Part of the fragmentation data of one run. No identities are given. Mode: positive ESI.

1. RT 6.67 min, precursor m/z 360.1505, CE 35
#M/Z,I (%)
342.806,72
342.064,26
324.965,100
324.276,33
306.988,8
289.034,10
276.870,5
258.782,3
198.072,6
180.172,6
162.983,5

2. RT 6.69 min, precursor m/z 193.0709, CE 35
#M/Z,I (%)
175.037,12
156.961,81
146.960,100
139.034,7
129.038,7
95.071,4

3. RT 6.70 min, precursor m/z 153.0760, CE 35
#M/Z,I (%)
134.964,100
125.084,4
117.021,100
111.084,4
99.098,12
87.026,8
69.085,12

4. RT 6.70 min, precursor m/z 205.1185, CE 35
#M/Z,I (%)
187.096,100
168.045,6
158.099,3
126.081,3

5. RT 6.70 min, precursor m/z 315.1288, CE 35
#M/Z,I (%)
306.138,12
297.132,7
285.114,7
218.935,11
211.210,3
210.091,8
152.996,100
135.047,7
117.143,10

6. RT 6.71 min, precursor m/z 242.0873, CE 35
#M/Z,I (%)
224.877,35
223.980,100
206.968,15
189.042,19

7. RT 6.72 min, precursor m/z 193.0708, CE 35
#M/Z,I (%)
174.898,13
157.017,82
146.956,100
139.117,7
129.045,7
95.127,4

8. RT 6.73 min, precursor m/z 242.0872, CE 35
#M/Z,I (%)
224.868,35
223.961,100
206.803,21
189.008,22

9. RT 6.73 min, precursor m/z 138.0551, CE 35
#M/Z,I (%)
121.064,22
120.036,21
118.997,100
111.128,34
109.132,7
101.052,47
97.059,7
96.125,11
94.079,18
83.027,11
81.090,23
67.017,6

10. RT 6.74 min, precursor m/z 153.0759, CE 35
#M/Z,I (%)
136.098,4
134.925,100
117.010,86
111.118,8
107.133,7
98.992,10
95.090,4
93.097,5
87.070,7

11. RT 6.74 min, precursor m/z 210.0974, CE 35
#M/Z,I (%)
192.962,100

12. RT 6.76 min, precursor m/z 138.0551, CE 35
#M/Z,I (%)
121.053,11
120.052,26
119.080,100
111.153,26
101.103,50
95.104,39
94.128,50
93.077,11
92.080,18
68.995,3

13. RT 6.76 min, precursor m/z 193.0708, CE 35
#M/Z,I (%)
175.040,9
164.849,5
156.963,78
146.951,100
139.130,6
128.985,8
95.134,4

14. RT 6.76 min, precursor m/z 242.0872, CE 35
#M/Z,I (%)
224.885,42
224.110,100
206.887,23
188.998,24

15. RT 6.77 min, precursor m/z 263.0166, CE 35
#M/Z,I (%)
246.133,8
245.114,67
234.226,4
228.099,13
227.031,18
220.902,15
219.194,3
217.953,6
216.857,100
210.108,4
205.234,4
203.138,4
199.063,32
185.111,3
173.215,5
171.031,16
148.091,5
134.081,4
116.140,8

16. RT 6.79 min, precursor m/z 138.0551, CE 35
#M/Z,I (%)
121.045,5
119.985,28
119.051,78
111.122,16
101.053,40
98.044,15
95.118,23
93.932,100
92.127,55
82.980,7
70.918,8

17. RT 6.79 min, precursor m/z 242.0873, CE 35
#M/Z,I (%)
224.878,38
224.114,100
206.893,23
188.971,25

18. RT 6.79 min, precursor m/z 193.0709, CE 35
#M/Z,I (%)
175.011,12
164.883,6
156.927,80
146.939,100
139.091,6
129.113,7
95.108,4

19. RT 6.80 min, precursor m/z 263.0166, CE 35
#M/Z,I (%)
246.075,6
245.069,83
228.127,19
227.038,21
220.840,13
218.121,6
216.919,100
203.035,4
199.110,18
185.140,5
171.062,12
148.176,10
116.077,3

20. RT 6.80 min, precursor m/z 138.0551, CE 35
#M/Z,I (%)
127.090,6
122.059,8
121.074,84
110.978,100
98.053,5
97.111,18
94.099,23
93.013,69
92.072,15
67.079,8

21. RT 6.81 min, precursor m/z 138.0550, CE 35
#M/Z,I (%)
121.117,25
120.059,11
110.018,16
95.024,24
94.094,100
92.991,10
67.093,37

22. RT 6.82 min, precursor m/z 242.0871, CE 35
#M/Z,I (%)
224.972,35
223.994,100
206.892,18
206.181,4
189.121,19

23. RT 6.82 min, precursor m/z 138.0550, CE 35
#M/Z,I (%)
120.932,6
120.117,35
95.114,7
94.129,100
92.029,42

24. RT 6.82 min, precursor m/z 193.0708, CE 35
#M/Z,I (%)
175.013,12
156.937,77
146.964,100
139.076,6
129.037,8

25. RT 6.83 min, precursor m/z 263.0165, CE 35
#M/Z,I (%)
245.029,100
228.081,27
227.072,26
217.040,62
199.071,11
171.091,4
148.136,11
130.144,11

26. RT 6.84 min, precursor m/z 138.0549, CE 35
#M/Z,I (%)
127.078,25
120.134,100
119.053,32
93.036,19
92.082,89
77.001,18

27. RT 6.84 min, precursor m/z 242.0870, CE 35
#M/Z,I (%)
224.959,33
224.095,100
188.985,20
104.141,3

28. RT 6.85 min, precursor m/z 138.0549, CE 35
#M/Z,I (%)
121.209,25
120.257,7
111.115,8
98.096,4
97.221,35
95.168,25
94.137,100
93.333,30
92.154,67
80.853,16

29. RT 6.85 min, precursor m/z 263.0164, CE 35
#M/Z,I (%)
246.109,8
245.007,100
228.012,31
226.983,28
220.878,7
218.119,4
216.981,62
210.017,4
199.018,11
185.129,4
172.087,4
171.097,4
148.110,13
130.155,11
102.062,3

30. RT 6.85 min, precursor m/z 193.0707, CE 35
#M/Z,I (%)
174.945,21
164.901,8
156.946,79
146.995,100
139.102,6
128.980,7

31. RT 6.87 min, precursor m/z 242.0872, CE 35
#M/Z,I (%)
224.868,45
224.058,100
206.923,17
188.941,23

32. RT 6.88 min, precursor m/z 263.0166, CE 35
#M/Z,I (%)
245.029,100
228.053,23
226.979,28
217.018,63
209.999,4
199.094,10
185.099,3
172.136,3
148.031,13
130.048,12

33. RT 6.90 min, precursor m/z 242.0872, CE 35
#M/Z,I (%)
224.939,39
223.935,100
206.912,16
188.970,20

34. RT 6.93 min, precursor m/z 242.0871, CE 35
#M/Z,I (%)
224.970,36
223.983,100
206.921,18
206.259,5
189.059,19

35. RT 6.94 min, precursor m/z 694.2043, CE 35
#M/Z,I (%)
676.640,100
675.756,19
674.935,7
658.735,41
657.974,31
656.785,6
640.499,27
639.337,12
528.716,7
510.834,9
510.185,13
500.358,3
482.653,4
464.731,5
463.848,3
446.810,5
355.682,3
348.673,6
338.841,35
320.899,34
302.824,4
284.904,4

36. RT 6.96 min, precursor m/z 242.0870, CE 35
#M/Z,I (%)
224.902,43
224.037,100
206.773,26
205.186,5
189.034,19

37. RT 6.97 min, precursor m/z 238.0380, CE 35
#M/Z,I (%)
221.032,100
220.275,20
202.055,48
192.093,25
167.136,4
148.956,7

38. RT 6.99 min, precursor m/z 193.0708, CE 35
#M/Z,I (%)
175.055,8
157.042,4
146.873,100
129.041,16
87.027,4

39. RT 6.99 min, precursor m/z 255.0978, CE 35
#M/Z,I (%)
123.058,100

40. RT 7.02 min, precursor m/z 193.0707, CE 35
#M/Z,I (%)
184.125,4
175.040,13
156.964,8
146.899,100
129.025,13
87.074,3

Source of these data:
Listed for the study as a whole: Jatropha curcas, blank sample
Mass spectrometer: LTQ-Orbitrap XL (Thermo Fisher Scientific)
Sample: tissue: fruit; isolate: KDRI2022_SE15_JC0001; dev stage: stage 1 (female flower-buds); organism: Jatropha curcas
Data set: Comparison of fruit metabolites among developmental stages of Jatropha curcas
